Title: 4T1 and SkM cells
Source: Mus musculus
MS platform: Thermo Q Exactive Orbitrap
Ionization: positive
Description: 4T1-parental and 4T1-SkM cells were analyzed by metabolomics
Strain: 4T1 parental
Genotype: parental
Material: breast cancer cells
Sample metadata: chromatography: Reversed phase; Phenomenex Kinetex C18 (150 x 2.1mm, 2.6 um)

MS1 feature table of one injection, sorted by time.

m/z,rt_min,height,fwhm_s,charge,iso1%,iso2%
129.020,0.60,4.3e5,2,-,-,-
296.965,0.60,4.1e5,2,1,29,-
255.938,0.60,4.1e5,2,-,-,-
104.008,0.60,3.4e5,2,-,-,-
153.993,0.60,3.4e5,2,-,-,-
118.035,0.60,3.1e5,2,-,-,-
233.966,0.60,2.9e5,2,-,-,-
74.530,0.60,2.9e5,2,-,-,-
312.943,0.60,2.7e5,2,-,-,-
95.545,0.60,2.7e5,2,-,-,-
113.017,0.60,2.4e5,2,-,-,-
140.996,0.60,2.2e5,2,-,-,-
273.949,0.60,2.1e5,2,-,-,-
74.032,0.60,1.8e5,2,-,-,-
155.987,0.60,1.6e5,2,-,-,-
192.976,0.60,1.4e5,3,-,-,-
265.015,0.60,1.3e5,1,-,-,-
105.003,0.60,1.3e5,2,-,-,-
90.007,0.60,1.2e5,2,-,-,-
194.975,0.60,1.1e5,2,-,-,-
156.014,0.60,1.0e5,2,-,-,-
215.993,0.60,1.0e5,2,-,-,-
241.999,0.60,9.8e4,1,-,-,-
165.051,0.60,9.7e4,2,-,-,-
170.041,0.60,8.9e4,1,-,-,-
108.517,0.60,8.9e4,2,-,-,-
163.491,0.60,8.8e4,2,-,-,-
137.000,0.60,8.5e4,2,-,-,-
119.014,0.60,8.3e4,2,-,-,-
136.953,0.60,6.8e4,2,-,-,-
115.058,0.60,5.8e4,2,-,-,-
147.113,0.61,4.7e5,2,-,-,-
114.558,0.61,3.4e5,3,-,-,-
133.097,0.61,2.8e5,2,-,-,-
193.974,0.61,2.8e5,1,-,-,-
170.961,0.61,2.0e5,3,-,-,-
147.162,0.61,1.8e5,2,-,-,-
168.919,0.61,1.6e5,1,-,-,-
156.077,0.61,1.6e5,2,-,-,-
644.831,0.62,4.8e5,1,-,-,-
